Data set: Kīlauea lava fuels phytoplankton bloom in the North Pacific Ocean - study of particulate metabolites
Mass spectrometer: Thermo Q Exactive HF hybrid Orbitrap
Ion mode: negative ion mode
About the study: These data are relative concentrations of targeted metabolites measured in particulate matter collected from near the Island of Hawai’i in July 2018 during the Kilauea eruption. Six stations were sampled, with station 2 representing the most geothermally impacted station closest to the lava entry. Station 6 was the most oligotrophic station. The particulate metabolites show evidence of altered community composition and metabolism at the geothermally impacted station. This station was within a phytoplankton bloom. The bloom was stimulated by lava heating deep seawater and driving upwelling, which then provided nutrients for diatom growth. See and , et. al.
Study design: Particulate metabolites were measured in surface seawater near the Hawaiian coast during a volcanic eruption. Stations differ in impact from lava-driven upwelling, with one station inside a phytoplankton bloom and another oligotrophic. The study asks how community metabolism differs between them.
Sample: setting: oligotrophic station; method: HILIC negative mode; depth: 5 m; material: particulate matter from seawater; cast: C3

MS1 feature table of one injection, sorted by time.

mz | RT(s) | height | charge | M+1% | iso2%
244.020 | 11 | 2.3e5 | - | - | -
61.017 | 11 | 1.4e5 | - | - | -
316.891 | 11 | 9.7e4 | - | - | -
186.003 | 11 | 5.9e4 | - | - | -
91.021 | 12 | 3.0e5 | - | - | -
192.911 | 12 | 2.1e5 | - | - | -
227.057 | 12 | 1.4e5 | - | - | -
283.629 | 12 | 1.0e5 | - | - | -
60.957 | 13 | 1.7e5 | - | - | -
115.039 | 13 | 1.5e5 | - | - | -
227.816 | 13 | 1.4e5 | - | - | -
176.895 | 13 | 9.8e4 | - | - | -
61.010 | 13 | 9.8e4 | - | - | -
350.861 | 13 | 9.6e4 | - | - | -
172.007 | 13 | 8.3e4 | - | - | -
340.796 | 14 | 7.5e4 | - | - | -
61.114 | 15 | 3.6e5 | - | - | -
169.833 | 15 | 2.6e5 | - | - | -
196.903 | 15 | 2.0e5 | - | - | -
246.057 | 15 | 1.5e5 | - | - | -
212.132 | 15 | 9.8e4 | - | - | -
60.947 | 16 | 2.1e5 | - | - | -
167.836 | 16 | 2.1e5 | - | - | -
273.884 | 16 | 1.9e5 | - | - | -
61.036 | 16 | 1.8e5 | - | - | -
228.070 | 17 | 2.7e5 | - | - | -
227.812 | 17 | 1.3e5 | - | - | -
308.048 | 17 | 1.3e5 | - | - | -
199.170 | 18 | 1.3e5 | - | - | -
240.871 | 19 | 1.2e5 | - | - | -
473.284 | 19 | 9.9e4 | - | - | -
237.871 | 19 | 8.3e4 | - | - | -
100.039 | 19 | 7.8e4 | - | - | -
132.867 | 20 | 2.1e5 | - | - | -
84.008 | 20 | 1.1e5 | - | - | -
61.114 | 21 | 3.5e5 | - | - | -
60.979 | 22 | 8.8e4 | - | - | -
99.019 | 22 | 6.5e4 | - | - | -
152.035 | 22 | 6.4e4 | - | - | -
118.941 | 24 | 5.8e4 | - | - | -
61.027 | 25 | 1.5e5 | - | - | -
61.009 | 25 | 1.0e5 | - | - | -
311.169 | 25 | 8.9e4 | - | - | -
336.328 | 26 | 2.1e5 | - | - | -
227.807 | 26 | 1.3e5 | - | - | -
60.974 | 26 | 1.1e5 | - | - | -
135.035 | 26 | 6.5e4 | - | - | -
164.035 | 27 | 9.3e4 | - | - | -
196.065 | 28 | 7.1e4 | - | - | -
157.011 | 29 | 6.9e4 | - | - | -
72.992 | 30 | 1.1e5 | - | - | -
134.864 | 30 | 1.0e5 | - | - | -
129.091 | 30 | 1.0e5 | - | - | -
281.249 | 30 | 8.1e4 | - | - | -
112.985 | 30 | 6.9e4 | - | - | -
107.035 | 31 | 2.4e5 | - | - | -
91.029 | 31 | 1.5e5 | - | - | -
238.870 | 31 | 1.1e5 | - | - | -
473.283 | 31 | 9.3e4 | - | - | -
233.154 | 33 | 7.2e4 | - | - | -
348.870 | 34 | 9.0e4 | - | - | -
60.980 | 34 | 7.7e4 | - | - | -
206.046 | 34 | 6.7e4 | - | - | -
325.185 | 35 | 7.1e4 | - | - | -
265.148 | 37 | 7.5e4 | - | - | -
283.630 | 37 | 7.1e4 | - | - | -
212.937 | 37 | 4.8e4 | - | - | -
227.801 | 38 | 1.2e5 | - | - | -
152.034 | 38 | 7.9e4 | - | - | -
60.967 | 38 | 1.1e5 | - | - | -
234.872 | 38 | 8.1e4 | - | - | -
61.114 | 39 | 3.7e5 | - | - | -
61.027 | 39 | 1.6e5 | - | - | -
176.895 | 39 | 7.5e4 | - | - | -
196.065 | 39 | 5.0e4 | - | - | -
61.998 | 40 | 1.0e5 | - | - | -
206.046 | 40 | 8.1e4 | - | - | -
136.862 | 40 | 6.5e4 | - | - | -
238.109 | 42 | 8.1e4 | - | - | -
88.003 | 42 | 5.1e4 | - | - | -
129.091 | 43 | 5.9e4 | - | - | -
194.940 | 47 | 1.1e5 | - | - | -
562.875 | 47 | 6.0e4 | - | - | -
172.007 | 47 | 5.4e4 | - | - | -
411.090 | 48 | 7.2e4 | - | - | -
273.884 | 48 | 6.7e4 | - | - | -
60.967 | 49 | 1.1e5 | - | - | -
348.870 | 49 | 9.0e4 | - | - | -
61.036 | 50 | 1.1e5 | - | - | -
227.796 | 53 | 1.3e5 | - | - | -
196.065 | 55 | 8.4e4 | - | - | -
310.902 | 55 | 8.3e4 | - | - | -
227.057 | 55 | 7.8e4 | - | - | -
72.992 | 57 | 9.5e4 | - | - | -
60.979 | 58 | 1.1e5 | - | - | -
325.185 | 58 | 7.8e4 | - | - | -
165.019 | 59 | 6.6e4 | - | - | -
60.967 | 60 | 1.4e5 | - | - | -
268.072 | 60 | 9.6e4 | - | - | -
61.027 | 62 | 1.4e5 | - | - | -
109.040 | 63 | 2.4e5 | - | - | -
239.113 | 63 | 6.5e4 | - | - | -
281.249 | 63 | 6.3e4 | - | - | -
256.236 | 64 | 3.1e5 | - | - | -
60.979 | 66 | 1.3e5 | - | - | -
61.006 | 66 | 1.0e5 | - | - | -
212.938 | 66 | 7.0e4 | - | - | -
156.943 | 67 | 8.5e4 | - | - | -
92.049 | 69 | 2.3e5 | - | - | -
61.017 | 69 | 1.3e5 | - | - | -
212.134 | 69 | 9.5e4 | - | - | -
134.894 | 70 | 3.2e5 | - | - | -
211.282 | 70 | 9.8e4 | - | - | -
61.036 | 71 | 1.3e5 | - | - | -
311.169 | 71 | 9.0e4 | - | - | -
196.065 | 71 | 8.2e4 | - | - | -
325.185 | 71 | 8.2e4 | - | - | -
155.946 | 72 | 1.4e5 | - | - | -
164.035 | 72 | 9.0e4 | - | - | -
214.080 | 74 | 3.6e5 | - | - | -
212.872 | 74 | 1.0e5 | - | - | -
227.789 | 75 | 1.3e5 | - | - | -
473.283 | 75 | 1.2e5 | - | - | -
115.039 | 75 | 9.7e4 | - | - | -
72.992 | 75 | 8.8e4 | - | - | -
60.870 | 76 | 3.4e5 | - | - | -
129.091 | 76 | 8.4e4 | - | - | -
60.976 | 76 | 7.5e4 | - | - | -
292.892 | 76 | 1.9e5 | - | - | -
87.008 | 77 | 5.7e4 | - | - | -
152.035 | 77 | 5.1e4 | - | - | -
87.044 | 78 | 3.6e5 | - | - | -
137.027 | 78 | 8.2e4 | - | - | -
60.957 | 79 | 1.4e5 | - | - | -
61.027 | 80 | 2.0e5 | - | - | -
227.057 | 80 | 7.7e4 | - | - | -
135.944 | 81 | 2.5e5 | - | - | -
233.154 | 82 | 8.3e4 | - | - | -
238.109 | 82 | 8.2e4 | - | - | -
411.090 | 82 | 7.1e4 | - | - | -
60.978 | 83 | 1.0e5 | - | - | -
98.024 | 84 | 9.7e4 | - | - | -
250.145 | 84 | 8.1e4 | - | - | -
61.009 | 85 | 9.1e4 | - | - | -
171.831 | 86 | 8.1e4 | - | - | -
281.249 | 86 | 6.9e4 | - | - | -
60.957 | 87 | 2.1e5 | - | - | -
348.870 | 87 | 1.2e5 | - | - | -
399.032 | 88 | 1.2e5 | - | - | -
227.784 | 88 | 1.1e5 | - | - | -
243.070 | 89 | 3.2e5 | - | - | -
245.085 | 89 | 2.7e5 | - | - | -
311.169 | 89 | 1.8e5 | - | - | -
317.140 | 89 | 1.7e5 | - | - | -
297.154 | 89 | 1.3e5 | - | - | -
109.040 | 90 | 3.7e5 | - | - | -
61.115 | 90 | 3.5e5 | - | - | -
145.051 | 90 | 2.1e5 | - | - | -
279.128 | 90 | 1.4e5 | - | - | -
86.024 | 90 | 9.6e4 | - | - | -
211.062 | 92 | 6.9e4 | - | - | -
60.947 | 93 | 1.7e5 | - | - | -
322.942 | 93 | 1.5e5 | - | - | -
239.129 | 93 | 1.3e5 | - | - | -
325.185 | 93 | 6.9e4 | - | - | -
223.028 | 93 | 5.7e4 | - | - | -
277.145 | 94 | 2.3e5 | - | - | -
227.202 | 94 | 1.5e5 | - | - | -
168.989 | 94 | 1.1e5 | - | - | -
60.967 | 94 | 8.3e4 | - | - | -
239.113 | 94 | 6.1e4 | - | - | -
309.171 | 95 | 3.1e5 | - | - | -
277.181 | 95 | 1.5e5 | - | - | -
305.082 | 95 | 9.2e4 | - | - | -
165.040 | 95 | 8.0e4 | - | - | -
61.114 | 95 | 3.5e5 | - | - | -
278.143 | 95 | 2.4e5 | - | - | -
212.872 | 95 | 5.9e4 | - | - | -
60.870 | 97 | 3.4e5 | - | - | -
229.144 | 97 | 1.2e5 | - | - | -
60.974 | 97 | 1.1e5 | - | - | -
236.105 | 97 | 1.1e5 | - | - | -
206.046 | 97 | 9.8e4 | - | - | -
199.170 | 97 | 3.0e5 | - | - | -
61.003 | 97 | 2.2e5 | - | - | -
366.036 | 97 | 1.1e5 | - | - | -
164.035 | 97 | 7.8e4 | - | - | -
401.088 | 98 | 1.9e5 | - | - | -
185.154 | 98 | 1.9e5 | - | - | -
129.091 | 98 | 9.9e4 | - | - | -
61.037 | 98 | 7.8e4 | - | - | -
214.081 | 99 | 2.6e5 | - | - | -
562.875 | 99 | 7.4e4 | - | - | -
247.134 | 100 | 1.1e5 | - | - | -
187.133 | 100 | 1.1e5 | - | - | -
253.145 | 101 | 2.1e5 | - | - | -
60.957 | 101 | 1.3e5 | - | - | -
60.980 | 101 | 1.2e5 | - | - | -
87.008 | 101 | 7.5e4 | - | - | -
86.024 | 101 | 7.3e4 | - | - | -
209.154 | 102 | 2.0e5 | - | - | -
209.095 | 102 | 1.5e5 | - | - | -
227.779 | 103 | 1.3e5 | - | - | -
280.265 | 103 | 1.1e5 | - | - | -
211.134 | 103 | 8.0e4 | - | - | -
211.282 | 103 | 6.4e4 | - | - | -
173.118 | 105 | 3.0e5 | - | - | -
125.899 | 105 | 1.1e5 | - | - | -
199.134 | 105 | 8.5e4 | - | - | -
329.234 | 106 | 1.1e5 | - | - | -
60.957 | 107 | 2.0e5 | - | - | -
89.042 | 108 | 2.4e5 | - | - | -
61.009 | 108 | 1.1e5 | - | - | -
101.023 | 108 | 4.7e4 | - | - | -
479.791 | 109 | 2.8e5 | - | - | -
273.884 | 109 | 5.9e4 | - | - | -
96.969 | 110 | 1.1e5 | - | - | -
197.118 | 110 | 6.2e4 | - | - | -
215.165 | 111 | 1.4e5 | - | - | -
61.004 | 111 | 9.5e4 | - | - | -
183.102 | 111 | 8.6e4 | - | - | -
281.249 | 111 | 7.5e4 | - | - | -
60.977 | 111 | 6.5e4 | - | - | -
146.024 | 111 | 5.2e4 | - | - | -
276.911 | 112 | 2.6e5 | - | - | -
277.910 | 112 | 1.9e5 | - | - | -
213.023 | 112 | 1.5e5 | - | - | -
159.102 | 112 | 1.4e5 | - | - | -
117.091 | 112 | 5.8e4 | - | - | -
107.035 | 115 | 3.0e5 | - | - | -
60.967 | 115 | 1.2e5 | - | - | -
98.024 | 115 | 8.1e4 | - | - | -
193.551 | 116 | 1.1e5 | - | - | -
156.943 | 116 | 7.7e4 | - | - | -
60.979 | 117 | 1.1e5 | - | - | -
61.036 | 117 | 1.1e5 | - | - | -
163.076 | 117 | 9.0e4 | - | - | -
196.064 | 117 | 6.0e4 | - | - | -
165.019 | 118 | 1.1e5 | - | - | -
243.171 | 118 | 8.6e4 | - | - | -
201.149 | 118 | 1.2e5 | - | - | -
185.027 | 119 | 3.4e5 | - | - | -
115.039 | 119 | 6.8e4 | - | - | -
213.964 | 121 | 3.5e5 | - | - | -
84.008 | 121 | 1.1e5 | - | - | -
214.081 | 122 | 2.6e5 | - | - | -
134.864 | 122 | 1.1e5 | - | - | -
112.985 | 122 | 1.0e5 | - | - | -
473.283 | 122 | 1.0e5 | - | - | -
148.070 | 122 | 9.9e4 | - | - | -
222.970 | 122 | 6.5e4 | - | - | -
145.086 | 123 | 2.1e5 | - | - | -
124.990 | 123 | 8.0e4 | - | - | -
233.155 | 123 | 6.3e4 | - | - | -
107.035 | 124 | 1.6e5 | - | - | -
227.777 | 124 | 1.2e5 | - | - | -
310.903 | 124 | 1.1e5 | - | - | -
137.027 | 124 | 8.0e4 | - | - | -
213.074 | 125 | 2.8e5 | - | - | -
61.027 | 125 | 2.2e5 | - | - | -
273.883 | 126 | 7.5e4 | - | - | -
239.113 | 126 | 7.2e4 | - | - | -
61.115 | 127 | 3.5e5 | - | - | -
60.870 | 127 | 3.4e5 | - | - | -
61.005 | 127 | 1.1e5 | - | - | -
229.156 | 127 | 8.5e4 | - | - | -
128.034 | 127 | 6.9e4 | - | - | -
212.872 | 127 | 6.8e4 | - | - | -
228.160 | 129 | 1.7e5 | - | - | -
338.910 | 129 | 7.4e4 | - | - | -
137.024 | 130 | 2.4e5 | - | - | -
154.087 | 130 | 2.1e5 | - | - | -
187.134 | 130 | 1.3e5 | - | - | -
60.975 | 130 | 6.9e4 | - | - | -
87.008 | 130 | 6.0e4 | - | - | -
93.033 | 131 | 3.1e5 | - | - | -
138.019 | 131 | 2.8e5 | - | - | -
206.046 | 131 | 9.2e4 | - | - | -
129.055 | 131 | 9.1e4 | - | - | -
60.974 | 132 | 1.2e5 | - | - | -
149.060 | 132 | 1.1e5 | - | - | -
281.249 | 132 | 7.4e4 | - | - | -
61.010 | 133 | 1.2e5 | - | - | -
72.992 | 133 | 8.3e4 | - | - | -
183.102 | 133 | 7.2e4 | - | - | -
171.012 | 133 | 2.7e5 | - | - | -
360.240 | 133 | 1.6e5 | - | - | -
246.058 | 133 | 7.9e4 | - | - | -
151.039 | 134 | 8.6e4 | - | - | -
93.000 | 135 | 3.6e5 | - | - | -
61.115 | 135 | 3.6e5 | - | - | -
61.017 | 135 | 1.4e5 | - | - | -
181.991 | 135 | 1.1e5 | - | - | -
411.090 | 135 | 1.1e5 | - | - | -
170.082 | 135 | 9.7e4 | - | - | -
127.050 | 136 | 1.8e5 | - | - | -
225.161 | 136 | 1.2e5 | - | - | -
280.265 | 136 | 1.1e5 | - | - | -
98.024 | 136 | 8.2e4 | - | - | -
157.086 | 137 | 2.4e5 | - | - | -
447.110 | 137 | 1.7e5 | - | - | -
61.036 | 137 | 1.5e5 | - | - | -
60.967 | 137 | 1.2e5 | - | - | -
199.097 | 137 | 8.7e4 | - | - | -
140.071 | 137 | 7.0e4 | - | - | -
185.082 | 138 | 1.2e5 | - | - | -
238.109 | 138 | 9.3e4 | - | - | -
115.039 | 138 | 8.9e4 | - | - | -
265.158 | 138 | 6.9e4 | - | - | -
226.108 | 140 | 1.3e5 | - | - | -
124.990 | 140 | 1.0e5 | - | - | -
192.911 | 141 | 1.1e5 | - | - | -
159.102 | 141 | 7.5e4 | - | - | -
169.098 | 142 | 2.9e5 | - | - | -
240.871 | 142 | 1.1e5 | - | - | -
212.872 | 142 | 6.1e4 | - | - | -
256.086 | 143 | 1.2e5 | - | - | -
75.993 | 143 | 7.3e4 | - | - | -
239.113 | 143 | 6.6e4 | - | - | -
128.034 | 143 | 5.9e4 | - | - | -
167.057 | 144 | 3.3e5 | - | - | -
268.071 | 144 | 1.6e5 | - | - | -
76.990 | 144 | 8.8e4 | - | - | -
157.050 | 144 | 6.1e4 | - | - | -
61.115 | 145 | 3.6e5 | - | - | -
164.035 | 145 | 1.2e5 | - | - | -
196.903 | 146 | 8.6e4 | - | - | -
90.970 | 147 | 1.8e5 | - | - | -
137.940 | 147 | 1.2e5 | - | - | -
283.630 | 147 | 7.5e4 | - | - | -
212.132 | 147 | 5.3e4 | - | - | -
134.960 | 148 | 1.7e5 | - | - | -
61.036 | 148 | 1.6e5 | - | - | -
140.965 | 148 | 8.6e4 | - | - | -
313.932 | 148 | 5.6e4 | - | - | -
227.057 | 148 | 5.5e4 | - | - | -
98.966 | 148 | 5.0e4 | - | - | -
208.934 | 149 | 3.2e5 | - | - | -
311.169 | 149 | 6.7e4 | - | - | -
60.974 | 151 | 1.2e5 | - | - | -
61.017 | 151 | 1.0e5 | - | - | -
107.035 | 151 | 1.0e5 | - | - | -
238.109 | 151 | 8.1e4 | - | - | -
61.114 | 156 | 3.6e5 | - | - | -
60.967 | 156 | 1.1e5 | - | - | -
129.091 | 158 | 7.5e4 | - | - | -
112.998 | 159 | 1.1e5 | - | - | -
212.938 | 159 | 8.7e4 | - | - | -
60.947 | 160 | 1.9e5 | - | - | -
311.169 | 160 | 7.1e4 | - | - | -
214.081 | 161 | 2.9e5 | - | - | -
156.943 | 161 | 8.5e4 | - | - | -
117.018 | 161 | 8.4e4 | - | - | -
325.185 | 161 | 6.7e4 | - | - | -
206.046 | 162 | 9.5e4 | - | - | -
280.265 | 163 | 7.5e4 | - | - | -
196.903 | 163 | 5.7e4 | - | - | -
87.008 | 163 | 4.8e4 | - | - | -
129.055 | 163 | 6.0e4 | - | - | -
61.002 | 164 | 2.2e5 | - | - | -
227.768 | 164 | 1.1e5 | - | - | -
243.160 | 164 | 6.4e4 | - | - | -
338.910 | 165 | 7.0e4 | - | - | -
61.998 | 167 | 1.1e5 | - | - | -
95.024 | 167 | 6.5e4 | - | - | -
101.023 | 167 | 6.1e4 | - | - | -
117.018 | 168 | 7.4e4 | - | - | -
60.982 | 169 | 3.6e5 | - | - | -
61.027 | 169 | 1.9e5 | - | - | -
428.837 | 170 | 3.9e4 | - | - | -
214.080 | 171 | 2.7e5 | - | - | -
357.062 | 171 | 7.5e4 | - | - | -
186.113 | 172 | 1.3e5 | - | - | -
312.171 | 172 | 1.3e5 | - | - | -
103.039 | 173 | 2.0e5 | - | - | -
156.943 | 173 | 7.3e4 | - | - | -
61.003 | 174 | 2.7e5 | - | - | -
61.005 | 174 | 1.3e5 | - | - | -
61.009 | 176 | 1.1e5 | - | - | -
239.113 | 176 | 6.5e4 | - | - | -
336.080 | 177 | 9.0e4 | - | - | -
298.957 | 177 | 8.6e4 | - | - | -
72.992 | 177 | 7.0e4 | - | - | -
60.957 | 178 | 1.4e5 | - | - | -
126.986 | 178 | 1.2e5 | - | - | -
311.169 | 178 | 8.8e4 | - | - | -
376.934 | 178 | 5.4e4 | - | - | -
98.955 | 178 | 1.3e5 | - | - | -
211.282 | 178 | 8.0e4 | - | - | -
125.035 | 180 | 1.3e5 | - | - | -
192.911 | 180 | 7.9e4 | - | - | -
281.249 | 180 | 6.1e4 | - | - | -
107.035 | 181 | 3.4e5 | - | - | -
136.862 | 181 | 5.5e4 | - | - | -
87.008 | 182 | 6.3e4 | - | - | -
76.990 | 182 | 5.9e4 | - | - | -
87.044 | 183 | 3.0e5 | - | - | -
79.956 | 183 | 1.2e5 | - | - | -
134.864 | 183 | 1.0e5 | - | - | -
212.872 | 183 | 6.6e4 | - | - | -
